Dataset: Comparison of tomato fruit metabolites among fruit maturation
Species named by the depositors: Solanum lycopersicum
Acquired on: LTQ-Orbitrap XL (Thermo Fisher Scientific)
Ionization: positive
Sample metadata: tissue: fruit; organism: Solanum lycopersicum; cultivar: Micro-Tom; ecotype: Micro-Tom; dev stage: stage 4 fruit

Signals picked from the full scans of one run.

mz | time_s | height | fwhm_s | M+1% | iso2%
179.070 | 1194 | 6.2e4 | 11 | - | -
376.233 | 1194 | 5.5e4 | 102 | - | -
286.015 | 1194 | 5.0e4 | 26 | - | -
816.220 | 1194 | 4.9e4 | 10 | - | -
404.264 | 1194 | 4.1e4 | 102 | - | -
813.355 | 1194 | 4.0e4 | 9 | - | -
302.196 | 1194 | 4.0e4 | 46 | - | -
643.312 | 1195 | 3.6e5 | 10 | 57 | -
282.021 | 1195 | 1.8e5 | 24 | - | -
325.092 | 1195 | 1.6e5 | 13 | 18 | -
132.102 | 1195 | 1.3e5 | 22 | - | -
197.081 | 1195 | 1.3e5 | 10 | - | -
102.055 | 1195 | 9.4e4 | 79 | - | -
663.192 | 1195 | 8.2e4 | 11 | - | -
1268.591 | 1195 | 7.8e4 | 11 | 64 | -
449.202 | 1195 | 5.5e4 | 12 | - | -
267.159 | 1195 | 4.7e4 | 86 | - | -
1007.511 | 1195 | 4.7e4 | 6 | - | -
494.260 | 1195 | 4.6e4 | 13 | - | -
273.170 | 1195 | 4.4e4 | 88 | - | -
816.438 | 1195 | 4.3e4 | 7 | - | -
812.443 | 1197 | 1.9e5 | 15 | 45 | -
700.271 | 1197 | 6.3e4 | 18 | - | -
118.086 | 1197 | 4.6e4 | 15 | - | -
650.390 | 1197 | 4.2e4 | 11 | - | -
567.171 | 1198 | 1.3e5 | 21 | 35 | -
740.352 | 1198 | 4.6e4 | 9 | 65 | -
340.152 | 1198 | 3.9e4 | 8 | - | -
433.113 | 1200 | 3.0e5 | 11 | 21 | -
273.076 | 1200 | 1.2e5 | 25 | - | -
166.086 | 1200 | 1.1e5 | 29 | - | -
734.352 | 1200 | 8.3e4 | 11 | 73 | -
271.060 | 1200 | 8.1e4 | 11 | - | -
183.065 | 1200 | 4.9e4 | 61 | - | -
581.186 | 1201 | 3.4e5 | 10 | 26 | -
216.123 | 1201 | 6.0e4 | 25 | - | -
224.092 | 1201 | 5.0e4 | 29 | - | -
404.191 | 1201 | 4.8e4 | 11 | - | -
695.292 | 1203 | 1.7e5 | 10 | 35 | -
677.282 | 1203 | 8.4e4 | 11 | 34 | -
658.318 | 1203 | 6.6e4 | 13 | - | -
161.044 | 1203 | 6.2e4 | 27 | - | -
653.325 | 1205 | 1.8e5 | 10 | 64 | -
180.066 | 1205 | 6.6e4 | 179 | - | -
310.664 | 1205 | 5.1e4 | 7 | - | -
289.071 | 1205 | 4.2e4 | 13 | - | -
923.282 | 1205 | 4.0e4 | 7 | - | -
130.526 | 1207 | 7.3e4 | 25 | - | -
251.034 | 1207 | 4.5e4 | 50 | - | -
180.087 | 1208 | 1.7e5 | 27 | - | -
624.374 | 1208 | 1.3e5 | 11 | 36 | -
754.437 | 1208 | 8.9e4 | 13 | 38 | -
549.278 | 1208 | 7.8e4 | 11 | 45 | -
385.092 | 1208 | 7.5e4 | 22 | - | -
1080.522 | 1208 | 6.6e4 | 9 | 63 | -
1020.298 | 1208 | 5.0e4 | 11 | - | -
206.045 | 1208 | 3.9e4 | 47 | - | -
198.097 | 1210 | 1.9e5 | 27 | - | -
614.310 | 1210 | 1.2e5 | 13 | 69 | -
265.023 | 1210 | 5.2e4 | 27 | - | -
1048.533 | 1210 | 4.9e4 | 13 | 47 | -
474.233 | 1212 | 1.3e5 | 13 | 20 | -
303.086 | 1214 | 6.8e4 | 11 | - | -
279.988 | 1214 | 4.3e4 | 27 | - | -
668.331 | 1216 | 2.9e5 | 11 | 67 | -
832.469 | 1216 | 1.2e5 | 18 | 40 | -
522.218 | 1216 | 6.1e4 | 13 | - | -
513.197 | 1217 | 1.8e5 | 11 | 25 | -
732.365 | 1217 | 7.3e4 | 11 | - | -
834.407 | 1217 | 4.2e4 | 78 | - | -
108.502 | 1219 | 1.2e5 | 9 | - | -
635.807 | 1219 | 1.1e5 | 13 | 64 | -
743.289 | 1219 | 1.1e5 | 11 | 130 | -
738.815 | 1219 | 1.0e5 | 9 | 57 | -
727.824 | 1219 | 9.7e4 | 11 | 69 | -
716.833 | 1219 | 8.8e4 | 11 | 85 | -
758.810 | 1219 | 7.1e4 | 16 | 80 | -
490.874 | 1219 | 6.7e4 | 7 | 108 | -
108.613 | 1219 | 5.1e4 | 7 | - | -
496.532 | 1219 | 5.0e4 | 9 | - | -
1182.351 | 1219 | 4.8e4 | 11 | - | -
818.844 | 1219 | 4.2e4 | 7 | - | -
1350.626 | 1221 | 8.8e4 | 9 | 139 | -
676.775 | 1221 | 8.0e4 | 11 | 42 | -
554.317 | 1221 | 7.9e4 | 18 | - | -
568.778 | 1221 | 5.7e4 | 9 | - | -
830.454 | 1223 | 3.2e5 | 11 | 40 | -
1269.093 | 1223 | 1.6e5 | 9 | 68 | -
619.208 | 1223 | 1.2e5 | 13 | 23 | -
634.799 | 1223 | 1.1e5 | 13 | 62 | -
507.186 | 1223 | 7.8e4 | 9 | - | -
436.184 | 1223 | 7.5e4 | 9 | - | -
487.751 | 1223 | 6.3e4 | 9 | - | -
140.955 | 1223 | 4.9e4 | 9 | - | -
327.472 | 1223 | 4.5e4 | 15 | - | -
1106.538 | 1223 | 4.1e4 | 9 | 62 | -
553.773 | 1225 | 1.9e5 | 11 | 60 | -
656.781 | 1225 | 1.4e5 | 9 | 61 | -
661.255 | 1225 | 1.1e5 | 11 | 129 | -
645.790 | 1225 | 9.3e4 | 11 | 68 | -
